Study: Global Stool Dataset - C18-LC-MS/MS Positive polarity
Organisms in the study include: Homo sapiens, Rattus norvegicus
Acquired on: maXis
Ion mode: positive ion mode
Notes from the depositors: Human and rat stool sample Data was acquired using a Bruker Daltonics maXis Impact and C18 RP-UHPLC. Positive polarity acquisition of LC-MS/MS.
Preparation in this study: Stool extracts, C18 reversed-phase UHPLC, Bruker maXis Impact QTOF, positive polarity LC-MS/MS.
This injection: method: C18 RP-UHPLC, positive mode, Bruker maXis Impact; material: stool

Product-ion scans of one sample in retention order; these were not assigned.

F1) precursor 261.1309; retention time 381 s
[97.993,12.0%]
[105.071,15.5%]
[119.087,11.0%]
[121.103,12.5%]
[149.096,100.0%]
[163.075,12.2%]
[178.887,12.0%]
[179.073,12.3%]
[208.190,10.8%]
[261.132,36.2%]

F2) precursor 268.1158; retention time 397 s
[80.973,11.8%]
[98.985,100.0%]
[102.061,10.6%]
[103.006,10.4%]
[135.120,11.9%]
[144.030,10.3%]
[163.031,10.6%]
[175.141,10.6%]
[189.082,10.8%]
[230.125,11.1%]

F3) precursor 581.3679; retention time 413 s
[139.072,12.0%]
[204.102,12.0%]
[316.977,13.5%]
[320.335,11.7%]
[357.184,14.8%]
[440.186,12.0%]
[482.035,14.6%]
[503.513,12.0%]
[519.897,12.6%]
[581.364,100.0%]

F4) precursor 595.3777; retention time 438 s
[124.088,6.2%]
[133.084,5.9%]
[172.092,10.0%]
[185.962,6.1%]
[212.095,8.2%]
[284.155,5.5%]
[310.186,5.8%]
[422.845,5.9%]
[509.279,9.2%]
[595.382,100.0%]

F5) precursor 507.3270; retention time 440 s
[142.061,5.3%]
[172.102,5.5%]
[189.091,5.4%]
[200.100,7.6%]
[244.130,6.1%]
[254.099,7.5%]
[381.197,7.2%]
[421.221,6.2%]
[445.806,6.0%]
[507.328,100.0%]

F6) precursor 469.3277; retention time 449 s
[93.073,11.7%]
[121.066,23.0%]
[125.042,10.9%]
[189.003,10.4%]
[219.994,11.5%]
[229.200,11.2%]
[277.916,12.2%]
[374.959,10.9%]
[418.974,12.0%]
[469.327,100.0%]

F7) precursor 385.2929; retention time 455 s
[183.115,7.7%]
[186.112,8.0%]
[277.131,8.1%]
[297.143,7.4%]
[324.318,10.0%]
[325.146,8.5%]
[325.324,7.4%]
[329.130,7.5%]
[335.953,7.4%]
[385.290,100.0%]

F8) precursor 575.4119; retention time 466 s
[137.107,7.1%]
[148.076,6.2%]
[167.080,7.0%]
[218.942,6.5%]
[278.988,7.5%]
[315.969,6.3%]
[322.895,7.1%]
[339.153,6.2%]
[407.774,6.5%]
[575.412,100.0%]

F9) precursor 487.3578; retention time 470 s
[149.096,9.6%]
[172.103,14.3%]
[203.864,10.7%]
[267.080,9.5%]
[283.000,11.5%]
[321.831,9.5%]
[349.177,9.6%]
[411.968,9.1%]
[437.978,11.0%]
[487.360,100.0%]

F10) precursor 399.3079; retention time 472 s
[91.057,15.0%]
[116.971,14.1%]
[159.972,18.4%]
[215.149,13.2%]
[245.907,13.2%]
[285.954,16.6%]
[287.211,17.7%]
[311.297,18.2%]
[395.959,13.4%]
[399.306,100.0%]

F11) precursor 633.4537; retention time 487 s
[107.967,13.3%]
[164.920,12.5%]
[184.892,11.9%]
[214.924,10.7%]
[221.118,11.7%]
[259.089,11.5%]
[322.962,11.5%]
[328.802,11.3%]
[576.725,11.1%]
[633.456,100.0%]

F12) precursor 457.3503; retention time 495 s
[166.095,8.9%]
[175.042,11.7%]
[217.034,9.0%]
[241.049,9.4%]
[285.125,9.2%]
[331.030,12.7%]
[448.152,9.7%]
[454.333,10.3%]
[455.182,10.2%]
[457.350,100.0%]

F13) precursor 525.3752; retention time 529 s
[85.102,6.8%]
[203.027,6.2%]
[219.095,5.4%]
[273.059,5.4%]
[327.228,6.1%]
[343.001,5.9%]
[397.814,5.2%]
[466.183,5.2%]
[477.302,5.2%]
[525.375,100.0%]

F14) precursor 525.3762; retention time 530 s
[82.948,13.5%]
[89.061,11.9%]
[155.074,10.3%]
[207.044,9.7%]
[214.007,10.0%]
[248.110,10.0%]
[307.109,9.7%]
[442.324,10.0%]
[522.608,9.7%]
[525.375,100.0%]

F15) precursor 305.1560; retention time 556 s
[107.089,15.6%]
[132.079,13.5%]
[135.081,12.1%]
[184.099,17.1%]
[216.879,12.8%]
[228.039,12.3%]
[232.183,12.3%]
[278.131,14.7%]
[287.162,14.2%]
[305.155,100.0%]

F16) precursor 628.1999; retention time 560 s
[223.067,56.9%]
[224.067,19.2%]
[225.045,45.4%]
[285.013,30.6%]
[286.014,34.7%]
[299.065,43.7%]
[300.066,27.6%]
[355.075,100.0%]
[356.075,32.8%]
[359.037,24.1%]

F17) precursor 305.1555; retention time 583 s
[96.057,12.3%]
[105.072,10.8%]
[122.970,11.1%]
[125.040,13.9%]
[136.048,10.6%]
[193.913,12.3%]
[258.123,10.4%]
[278.148,11.1%]
[303.141,22.4%]
[305.155,100.0%]

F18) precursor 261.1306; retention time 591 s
[104.054,13.2%]
[109.080,11.5%]
[162.104,16.5%]
[171.089,12.9%]
[189.114,13.7%]
[201.142,11.8%]
[202.127,15.4%]
[206.112,12.9%]
[206.141,11.2%]
[261.132,100.0%]

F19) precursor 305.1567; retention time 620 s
[90.954,11.0%]
[98.964,11.4%]
[133.076,13.0%]
[159.065,13.9%]
[215.887,10.5%]
[218.098,12.4%]
[249.998,10.5%]
[278.131,10.5%]
[303.138,14.6%]
[305.155,100.0%]

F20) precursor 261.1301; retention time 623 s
[123.092,9.7%]
[134.061,12.8%]
[134.093,9.4%]
[146.096,15.1%]
[173.092,13.2%]
[175.127,10.0%]
[217.140,11.0%]
[259.119,18.6%]
[259.167,12.3%]
[261.131,100.0%]

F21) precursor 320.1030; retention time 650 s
[99.055,9.9%]
[147.103,14.2%]
[158.094,8.9%]
[160.113,12.5%]
[176.144,60.2%]
[236.120,24.2%]
[252.114,100.0%]
[253.116,20.6%]
[254.115,27.4%]
[276.185,10.4%]

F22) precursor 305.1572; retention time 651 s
[109.073,9.3%]
[113.061,11.4%]
[131.028,10.9%]
[200.103,10.1%]
[221.187,9.1%]
[223.098,9.3%]
[245.897,9.6%]
[247.107,9.4%]
[303.138,13.6%]
[305.158,100.0%]

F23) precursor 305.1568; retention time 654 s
[92.058,7.7%]
[106.073,7.8%]
[113.062,8.9%]
[179.150,7.8%]
[184.893,15.1%]
[219.178,7.7%]
[224.100,8.3%]
[225.116,9.9%]
[303.142,11.9%]
[305.157,100.0%]

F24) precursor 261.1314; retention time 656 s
[121.966,18.7%]
[137.109,12.9%]
[137.170,15.1%]
[150.108,13.0%]
[162.104,12.9%]
[183.124,12.3%]
[188.107,14.9%]
[203.116,21.7%]
[259.115,25.0%]
[261.131,100.0%]

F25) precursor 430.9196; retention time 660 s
[90.978,75.3%]
[115.054,10.0%]
[158.966,100.0%]
[176.975,11.1%]
[184.893,11.5%]
[195.103,12.0%]
[226.956,72.1%]
[227.953,15.5%]
[245.104,10.7%]
[285.065,10.0%]

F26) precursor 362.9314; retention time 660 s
[90.980,100.0%]
[134.102,13.5%]
[136.117,13.1%]
[158.967,56.1%]
[159.964,14.8%]
[164.959,13.3%]
[226.956,44.8%]
[240.106,14.1%]
[276.183,13.7%]
[283.073,13.9%]
